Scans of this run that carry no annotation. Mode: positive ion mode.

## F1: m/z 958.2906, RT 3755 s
```text
105.0867 <0.06>
156.9731 <0.07>
170.9187 <0.06>
184.0728 <0.20>
192.8258 <0.06>
197.8681 <0.07>
220.9952 <0.07>
237.0773 <1.00>
238.0779 <0.51>
239.0740 <0.69>
240.0757 <0.35>
243.8127 <0.08>
395.9173 <0.08>
405.9263 <0.06>
406.4709 <0.06>
616.5496 <0.07>
651.3985 <0.07>
667.4206 <0.07>
739.7160 <0.06>
805.3313 <0.07>
```

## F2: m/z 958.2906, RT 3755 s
```text
237.0003 <0.05>
238.0404 <0.02>
238.9622 <0.06>
907.1985 <0.02>
908.3383 <0.14>
909.1914 <1.00>
910.0710 <0.02>
```

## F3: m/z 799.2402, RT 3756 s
```text
184.0065 <1.00>
185.0456 <0.02>
657.4270 <0.08>
658.5392 <0.05>
739.6263 <0.24>
740.5995 <0.06>
780.8545 <0.02>
781.6681 <0.12>
```

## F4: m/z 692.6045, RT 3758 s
```text
316.2300 <0.02>
341.2406 <0.06>
342.2627 <0.09>
343.2879 <0.06>
389.2920 <0.03>
390.2868 <0.07>
391.2497 <0.05>
397.3320 <0.04>
419.2943 <0.04>
573.5175 <0.05>
587.4917 <0.02>
657.5992 <0.17>
674.8687 <0.17>
675.5831 <1.00>
```

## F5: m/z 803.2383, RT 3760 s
```text
183.9703 <1.00>
184.9551 <0.16>
186.0945 <0.03>
661.6975 <0.05>
662.6378 <0.02>
759.6560 <0.03>
784.6609 <0.17>
785.7635 <0.05>
```

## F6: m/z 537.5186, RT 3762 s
```text
99.1088 <0.13>
111.1021 <0.03>
113.1005 <0.09>
123.0700 <0.07>
125.1541 <0.04>
127.0404 <0.18>
137.0625 <0.05>
141.1172 <0.20>
151.1042 <0.03>
155.0555 <0.29>
169.0792 <0.24>
179.0953 <0.05>
207.1607 <0.02>
225.1146 <0.33>
239.1512 <0.16>
257.2323 <0.03>
263.1979 <0.30>
280.2779 <0.02>
281.1839 <1.00>
282.0923 <0.08>
297.2003 <0.34>
504.0929 <0.10>
520.0094 <0.31>
```

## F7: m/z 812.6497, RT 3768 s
```text
183.9828 <0.37>
184.9572 <0.03>
627.5602 <0.07>
629.5697 <0.09>
671.6387 <0.11>
752.6049 <0.23>
753.5945 <1.00>
754.7506 <0.02>
794.6786 <0.10>
```

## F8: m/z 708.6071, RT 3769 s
```text
124.9998 <0.02>
184.0719 <1.00>
185.0753 <0.24>
186.0764 <0.10>
495.2623 <0.12>
551.3234 <0.22>
575.4902 <0.02>
607.3866 <0.13>
663.4445 <0.04>
```

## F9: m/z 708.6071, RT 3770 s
```text
184.0004 <0.18>
184.9818 <0.07>
186.0080 <0.03>
410.4492 <0.03>
435.3331 <0.02>
436.3871 <0.03>
437.4102 <0.08>
574.6013 <0.03>
575.4743 <0.12>
577.2017 <0.03>
607.4859 <0.05>
663.3889 <1.00>
664.3059 <0.02>
673.4727 <0.03>
690.6414 <0.07>
691.5405 <0.10>
```

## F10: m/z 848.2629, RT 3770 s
```text
184.0004 <0.16>
206.9500 <0.09>
236.9995 <1.00>
266.9873 <0.03>
281.0822 <0.05>
311.0149 <0.10>
340.9558 <0.03>
355.0222 <0.10>
371.0276 <0.09>
385.0798 <0.05>
429.0992 <0.09>
445.0854 <0.07>
459.0247 <0.05>
503.0893 <0.04>
519.0981 <0.02>
533.2207 <0.05>
607.2432 <0.03>
707.5847 <0.08>
741.1903 <0.06>
788.5001 <0.21>
789.5648 <0.17>
804.6101 <0.02>
805.6215 <0.05>
829.2277 <0.04>
829.8751 <0.03>
830.6434 <0.03>
```

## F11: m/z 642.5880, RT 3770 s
```text
262.1973 <0.46>
264.1846 <0.04>
276.2735 <0.03>
280.2350 <0.05>
313.3637 <0.05>
314.2539 <0.08>
315.2134 <0.06>
339.2968 <0.07>
340.2558 <0.11>
341.3529 <0.15>
342.3447 <0.16>
343.3349 <0.15>
355.3427 <0.03>
367.3569 <0.04>
368.3165 <0.09>
369.3236 <0.15>
383.3479 <0.05>
397.3128 <0.03>
537.4816 <0.05>
579.6276 <0.03>
606.6169 <0.02>
607.5535 <0.51>
612.6124 <0.12>
624.6249 <1.00>
625.5776 <0.88>
626.6578 <0.02>
```

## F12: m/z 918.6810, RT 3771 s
```text
184.0540 <0.14>
185.0360 <0.07>
488.5422 <0.06>
554.4731 <0.10>
572.3777 <0.10>
586.4534 <0.18>
587.4689 <0.93>
603.5883 <0.82>
604.5413 <0.28>
645.5724 <0.07>
732.1494 <0.07>
733.6942 <1.00>
734.5927 <0.08>
735.6138 <0.38>
746.7236 <0.07>
755.6638 <0.07>
777.6907 <0.09>
815.5070 <0.09>
831.6996 <0.09>
836.2286 <0.15>
836.8369 <0.31>
841.5459 <0.08>
842.7087 <0.11>
844.8370 <0.06>
855.7799 <0.07>
857.6512 <0.06>
858.6018 <0.23>
859.6821 <0.24>
860.6851 <0.13>
869.0367 <0.10>
869.7190 <0.44>
873.1356 <0.08>
883.7371 <0.08>
900.1239 <0.15>
900.7610 <0.48>
901.8180 <0.18>
```

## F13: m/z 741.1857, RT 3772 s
```text
146.9804 <0.05>
184.0719 <0.05>
266.2819 <0.80>
267.2857 <0.18>
292.2980 <0.03>
294.3133 <1.00>
295.3167 <0.19>
322.3457 <0.03>
```

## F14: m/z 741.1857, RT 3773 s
```text
184.0526 <0.02>
266.1943 <0.69>
267.2083 <0.21>
292.2606 <0.04>
293.3652 <0.02>
294.2318 <1.00>
295.2687 <0.31>
311.2313 <0.05>
312.2093 <0.03>
322.2684 <0.06>
385.2858 <0.05>
395.3421 <0.24>
396.3167 <0.17>
420.1758 <0.04>
448.3768 <0.05>
467.3635 <0.07>
468.4034 <0.03>
586.5817 <0.03>
587.6763 <0.05>
595.3538 <0.02>
599.5530 <0.02>
600.5577 <0.21>
677.5232 <0.03>
681.5226 <0.70>
682.5309 <0.40>
705.9309 <0.03>
706.6897 <0.03>
722.8016 <0.03>
723.7133 <0.13>
724.6246 <0.25>
```

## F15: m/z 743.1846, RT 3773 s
```text
103.8856 <0.05>
146.9799 <0.05>
184.0716 <1.00>
185.0743 <0.09>
228.0348 <0.06>
266.2831 <0.10>
267.2858 <0.26>
294.3125 <0.16>
295.3162 <0.21>
296.3218 <0.07>
338.2186 <0.06>
398.3288 <0.07>
403.1619 <0.06>
407.4877 <0.06>
434.7348 <0.05>
660.4471 <0.06>
666.4039 <0.06>
684.4990 <0.08>
687.2769 <0.05>
705.9179 <0.06>
```

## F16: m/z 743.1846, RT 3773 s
```text
183.9730 <0.40>
185.0948 <0.05>
237.1627 <0.04>
267.2866 <0.07>
270.1724 <0.04>
293.2534 <0.10>
294.3201 <0.07>
295.2756 <0.11>
309.2847 <0.03>
311.2481 <0.14>
312.1414 <0.14>
313.2160 <0.03>
397.2768 <1.00>
398.2484 <0.47>
430.3147 <0.03>
469.3647 <0.18>
470.4160 <0.07>
483.3506 <0.04>
538.4803 <0.04>
572.5934 <0.03>
601.3365 <0.17>
602.5630 <0.23>
609.5375 <0.03>
623.5132 <0.08>
624.5873 <0.09>
638.5852 <0.06>
645.7568 <0.04>
683.6090 <1.00>
684.6007 <0.45>
699.6482 <0.04>
708.8127 <0.06>
713.5745 <0.04>
724.6055 <0.20>
725.6129 <0.59>
726.5220 <0.52>
727.5184 <0.06>
```

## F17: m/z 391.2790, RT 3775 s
```text
113.0358 <0.24>
148.9137 <0.76>
166.9633 <0.14>
233.1244 <0.02>
261.0720 <0.15>
279.0453 <0.79>
293.3368 <0.07>
294.2734 <1.00>
299.1991 <0.06>
317.2926 <0.04>
333.2638 <0.02>
373.3403 <0.12>
```

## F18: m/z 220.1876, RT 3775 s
```text
96.0904 <0.04>
98.0517 <0.03>
108.0721 <0.06>
122.0562 <0.12>
137.1114 <0.07>
146.1170 <0.17>
148.0584 <0.12>
150.0274 <0.03>
160.1038 <0.19>
163.1761 <0.11>
177.0189 <0.23>
179.0649 <0.12>
185.1003 <0.10>
192.1502 <0.14>
202.0692 <0.48>
203.1676 <1.00>
204.0338 <0.08>
205.1720 <0.13>
```

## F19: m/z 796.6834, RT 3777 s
```text
184.0219 <0.02>
264.2245 <0.58>
265.2360 <0.53>
266.2185 <0.11>
368.4347 <0.02>
369.3741 <0.03>
603.7006 <0.04>
604.6765 <0.04>
614.6469 <0.25>
615.6893 <0.98>
616.6364 <1.00>
617.6447 <0.16>
618.6335 <0.14>
632.6604 <0.06>
633.6656 <0.32>
634.6022 <0.31>
737.5507 <0.03>
```

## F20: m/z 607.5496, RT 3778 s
```text
135.0151 <0.02>
136.0864 <0.01>
137.0666 <0.03>
138.1290 <0.01>
139.0794 <0.01>
149.0243 <0.02>
150.1117 <0.01>
151.0848 <0.02>
152.1333 <0.01>
163.1524 <0.01>
165.1667 <0.02>
166.1982 <0.01>
247.1883 <0.05>
248.1865 <0.07>
249.1961 <0.03>
250.2304 <0.02>
265.1935 <0.19>
266.2162 <0.25>
267.2289 <0.16>
268.2029 <0.10>
269.3019 <0.03>
293.2586 <0.01>
294.2062 <0.02>
321.2711 <0.04>
322.2568 <0.07>
323.3269 <0.03>
324.2918 <0.01>
341.3716 <0.04>
342.2747 <0.09>
343.3019 <0.04>
350.3416 <0.01>
532.5310 <0.02>
533.5803 <0.04>
551.1579 <0.03>
589.6064 <0.01>
607.5580 <1.00>
```

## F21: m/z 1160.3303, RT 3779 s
```text
266.9798 <0.05>
267.9452 <0.04>
280.9761 <0.13>
282.0334 <0.06>
325.0211 <0.08>
341.0839 <0.21>
342.0096 <0.05>
354.9976 <0.37>
356.0939 <0.23>
359.0128 <0.02>
370.9662 <0.09>
372.1835 <0.06>
429.0806 <0.46>
430.0471 <0.26>
430.9277 <0.04>
445.1330 <0.05>
446.0940 <0.04>
503.0631 <0.26>
504.1606 <0.16>
519.9399 <0.03>
577.0453 <0.06>
578.1598 <0.05>
651.7281 <0.03>
799.4468 <0.02>
830.1636 <0.02>
890.2578 <0.02>
1096.2963 <0.04>
1111.5200 <0.27>
1112.3195 <1.00>
1125.2937 <0.03>
1126.3274 <0.28>
```

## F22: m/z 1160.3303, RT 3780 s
```text
250.8881 <0.06>
266.9911 <0.09>
281.0157 <0.24>
281.7000 <0.02>
294.9664 <0.05>
324.9663 <0.11>
325.7346 <0.02>
340.9939 <0.39>
354.9885 <0.87>
358.8855 <0.07>
369.0411 <0.04>
371.1434 <0.19>
415.0642 <0.03>
429.0255 <1.00>
445.1285 <0.22>
503.1231 <0.40>
519.1711 <0.05>
577.0813 <0.16>
650.4475 <0.03>
651.1563 <0.05>
741.4188 <0.03>
799.3896 <0.02>
872.9103 <0.04>
889.2482 <0.03>
1093.8544 <0.03>
1095.1385 <0.08>
1110.6909 <0.48>
1111.3259 <0.92>
1125.3276 <0.52>
```

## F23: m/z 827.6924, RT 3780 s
```text
184.0173 <1.00>
686.6146 <0.16>
809.6715 <0.20>
```

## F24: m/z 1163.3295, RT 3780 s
```text
250.9498 <0.03>
267.9038 <0.03>
269.0172 <0.03>
281.0605 <0.11>
282.0547 <0.04>
282.9706 <0.06>
340.9722 <0.05>
342.1388 <0.04>
343.1422 <0.03>
355.0958 <0.26>
356.1074 <0.26>
357.1009 <0.14>
358.1609 <0.04>
371.1934 <0.04>
429.1037 <0.16>
430.0558 <0.31>
431.0599 <0.19>
432.1356 <0.06>
447.2437 <0.03>
503.1338 <0.08>
504.1501 <0.06>
505.1244 <0.11>
506.0286 <0.06>
521.1448 <0.03>
577.5171 <0.04>
579.1095 <0.03>
652.1817 <0.03>
653.2488 <0.03>
891.3519 <0.03>
905.0381 <0.03>
1098.2728 <0.05>
1111.6703 <0.03>
1112.8417 <0.07>
1114.1661 <1.00>
1114.8492 <0.04>
1128.1362 <0.25>
```

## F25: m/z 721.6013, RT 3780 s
```text
184.0603 <1.00>
185.1024 <0.40>
186.0559 <0.20>
255.1460 <0.04>
269.8097 <0.05>
341.3490 <0.06>
358.3697 <0.04>
359.3338 <0.12>
361.3508 <0.05>
362.2606 <0.05>
364.1797 <0.36>
382.4532 <0.05>
383.3940 <0.04>
409.4487 <0.04>
435.4256 <0.10>
438.4374 <0.06>
589.6096 <0.20>
606.3661 <0.04>
607.6691 <0.06>
612.4868 <0.09>
647.5298 <0.11>
658.8768 <0.15>
659.6277 <0.04>
660.6102 <0.06>
661.2201 <0.08>
662.6450 <0.67>
663.6703 <0.07>
666.5178 <0.04>
676.7471 <0.08>
677.6990 <0.09>
679.4630 <0.05>
687.5920 <0.13>
704.6130 <0.31>
705.6697 <0.32>
706.6534 <0.12>
721.6101 <0.07>
```

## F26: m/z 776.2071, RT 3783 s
```text
124.9990 <0.03>
149.0438 <0.06>
167.0544 <0.02>
184.0720 <1.00>
185.0755 <0.09>
209.0096 <0.03>
209.0465 <0.05>
211.0256 <0.04>
221.0824 <0.04>
223.0621 <0.20>
225.0412 <0.16>
227.0206 <0.08>
239.0932 <0.03>
267.0329 <0.02>
267.0700 <0.03>
269.0131 <0.07>
270.9918 <0.02>
281.0494 <0.04>
283.0285 <0.17>
285.0076 <0.09>
285.0440 <0.06>
299.0599 <0.09>
327.0359 <0.06>
341.0502 <0.06>
342.9946 <0.02>
344.9760 <0.04>
355.0677 <0.02>
359.0257 <0.06>
652.5953 <0.05>
```

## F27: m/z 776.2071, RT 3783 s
```text
178.9978 <0.03>
184.0138 <0.73>
185.0142 <0.10>
190.9626 <0.03>
192.9543 <0.17>
206.9834 <0.48>
208.9653 <0.04>
221.0887 <0.13>
224.9600 <0.04>
249.0356 <0.03>
250.9956 <0.03>
252.9486 <0.51>
264.9436 <0.04>
266.9768 <1.00>
268.9890 <0.03>
280.9791 <0.49>
282.9584 <0.05>
313.0285 <0.07>
326.9779 <0.57>
340.9858 <0.68>
355.0132 <0.24>
385.2483 <0.07>
387.1313 <0.11>
392.3257 <0.13>
401.0294 <0.53>
415.0532 <0.47>
429.1159 <0.07>
460.9192 <0.06>
474.9988 <0.22>
489.0642 <0.14>
535.1248 <0.03>
549.0065 <0.15>
563.1050 <0.06>
634.5891 <0.04>
652.5747 <0.33>
758.5131 <0.05>
```

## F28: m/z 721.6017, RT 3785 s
```text
183.0426 <0.03>
184.0891 <1.00>
185.0617 <0.34>
355.3872 <0.04>
436.5288 <0.11>
507.4348 <0.03>
580.5015 <0.10>
592.6669 <0.05>
661.4417 <0.18>
```

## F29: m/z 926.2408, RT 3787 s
```text
223.0621 <0.05>
237.0775 <1.00>
238.0780 <0.39>
239.0740 <0.45>
240.0750 <0.06>
241.0703 <0.03>
311.0973 <0.04>
312.0985 <0.02>
313.0936 <0.03>
357.0678 <0.02>
```

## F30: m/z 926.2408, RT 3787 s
```text
207.0135 <0.08>
209.0631 <0.05>
237.0258 <1.00>
238.0092 <0.41>
238.9848 <0.67>
240.0616 <0.08>
241.0459 <0.05>
281.0486 <0.07>
282.0794 <0.05>
311.1930 <0.09>
312.1151 <0.08>
313.1012 <0.07>
341.0481 <0.10>
342.1207 <0.04>
343.0852 <0.05>
355.1656 <0.06>
356.1701 <0.06>
357.0229 <0.11>
359.0553 <0.04>
371.1583 <0.08>
372.1625 <0.04>
373.1097 <0.07>
374.3351 <0.11>
387.1369 <0.09>
429.1299 <0.04>
431.1357 <0.11>
433.1890 <0.04>
447.1595 <0.07>
459.1101 <0.05>
460.1497 <0.04>
461.1279 <0.05>
521.1150 <0.06>
535.0597 <0.04>
609.1680 <0.08>
610.1017 <0.05>
611.1254 <0.05>
```

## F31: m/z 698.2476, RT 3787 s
```text
149.0438 <0.59>
167.0543 <0.22>
207.0305 <0.03>
209.0101 <0.03>
221.0827 <0.93>
225.0412 <1.00>
227.0206 <0.06>
239.0932 <0.65>
281.0492 <0.27>
285.0084 <0.02>
295.1011 <0.32>
299.0596 <0.56>
311.2923 <0.12>
312.2958 <0.13>
313.1117 <0.07>
355.0674 <0.09>
359.0251 <0.03>
369.1198 <0.11>
```

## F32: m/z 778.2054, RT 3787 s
```text
146.9801 <0.07>
149.0435 <0.30>
151.0416 <0.10>
167.0547 <0.15>
184.0715 <1.00>
185.0761 <0.12>
209.0104 <0.11>
209.0465 <0.24>
210.0468 <0.07>
211.0265 <0.17>
221.0831 <0.14>
223.0616 <0.99>
224.0623 <0.18>
225.0412 <0.72>
226.0410 <0.17>
227.0216 <0.43>
228.0194 <0.09>
229.0141 <0.11>
267.0326 <0.08>
269.0114 <0.15>
270.0144 <0.08>
281.0491 <0.11>
283.0280 <0.44>
284.0286 <0.14>
285.0050 <0.30>
285.0436 <0.18>
287.0054 <0.11>
287.0400 <0.08>
299.0584 <0.23>
301.0559 <0.08>
327.0343 <0.08>
341.0173 <0.11>
344.9668 <0.08>
346.9715 <0.10>
359.0252 <0.13>
579.5521 <0.08>
```

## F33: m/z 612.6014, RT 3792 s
```text
264.1758 <1.00>
264.7787 <0.07>
366.3275 <0.05>
```

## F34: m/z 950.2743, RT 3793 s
```text
238.1456 <0.04>
297.2683 <0.10>
376.8521 <0.07>
393.2789 <0.05>
429.1534 <0.09>
489.5713 <0.08>
492.5364 <0.08>
515.4773 <0.04>
537.8740 <0.09>
563.1002 <0.17>
587.6668 <0.22>
593.2038 <0.10>
597.4904 <0.18>
599.6378 <0.16>
621.4825 <0.27>
623.7715 <0.13>
640.6235 <0.11>
655.7125 <0.25>
657.5032 <0.17>
658.6930 <0.13>
686.5865 <0.15>
693.7283 <0.18>
779.5728 <0.10>
809.5050 <0.12>
839.6466 <0.16>
863.4854 <0.29>
874.1887 <0.19>
887.6636 <0.10>
891.0781 <0.04>
901.6769 <0.21>
907.3877 <0.08>
919.8335 <1.00>
921.1621 <0.06>
933.6884 <0.43>
934.6250 <0.22>
```

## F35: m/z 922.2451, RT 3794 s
```text
207.0292 <0.09>
237.0482 <1.00>
237.8240 <0.03>
266.9346 <0.02>
281.1030 <0.06>
311.0489 <0.14>
340.9952 <0.05>
355.0188 <0.10>
371.0506 <0.12>
385.1580 <0.05>
429.0107 <0.08>
445.1970 <0.10>
459.1120 <0.07>
503.1522 <0.03>
519.1812 <0.05>
533.2101 <0.05>
607.2451 <0.06>
```

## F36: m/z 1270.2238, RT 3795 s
```text
508.3182 <0.07>
605.5907 <0.18>
620.4979 <0.11>
636.5386 <0.19>
639.5092 <0.08>
670.7127 <0.09>
930.9661 <0.14>
1187.0510 <0.16>
1241.9803 <0.13>
1252.1417 <1.00>
1252.8021 <0.05>
```

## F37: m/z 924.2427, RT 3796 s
```text
223.0617 <0.03>
237.0774 <1.00>
238.0780 <0.24>
239.0738 <0.18>
311.0958 <0.04>
```

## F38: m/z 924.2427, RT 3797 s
```text
207.1093 <0.10>
237.0282 <1.00>
238.0772 <0.32>
239.0490 <0.24>
267.0268 <0.05>
281.1899 <0.04>
311.0728 <0.15>
312.1296 <0.06>
313.0862 <0.04>
341.2087 <0.03>
343.1539 <0.02>
355.1272 <0.06>
356.0559 <0.02>
357.1021 <0.06>
371.0558 <0.09>
372.1192 <0.04>
373.1495 <0.05>
385.1671 <0.06>
386.1736 <0.03>
387.0688 <0.05>
429.1201 <0.09>
430.1582 <0.06>
431.1711 <0.05>
445.2199 <0.08>
446.1171 <0.03>
447.2334 <0.06>
459.2148 <0.05>
461.1916 <0.05>
505.2257 <0.05>
532.9261 <0.03>
534.1215 <0.03>
535.2020 <0.06>
607.0421 <0.02>
608.3438 <0.03>
609.2667 <0.04>
892.2223 <0.02>
```

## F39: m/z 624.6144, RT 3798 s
```text
337.2359 <0.11>
338.3051 <0.15>
588.5405 <0.03>
604.6046 <0.02>
606.5698 <1.00>
607.4330 <0.04>
```

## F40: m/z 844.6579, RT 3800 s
```text
183.9640 <1.00>
185.0594 <0.27>
185.9966 <0.10>
659.6050 <0.23>
785.6713 <0.04>
826.7616 <0.04>
```

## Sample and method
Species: Mus musculus
Method: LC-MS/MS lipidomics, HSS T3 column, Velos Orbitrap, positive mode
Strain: C57BL/6J
Material: lung
Project: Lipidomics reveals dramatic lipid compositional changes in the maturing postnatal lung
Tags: lipidomics, metabolomics, lung, development, proteomics
MassIVE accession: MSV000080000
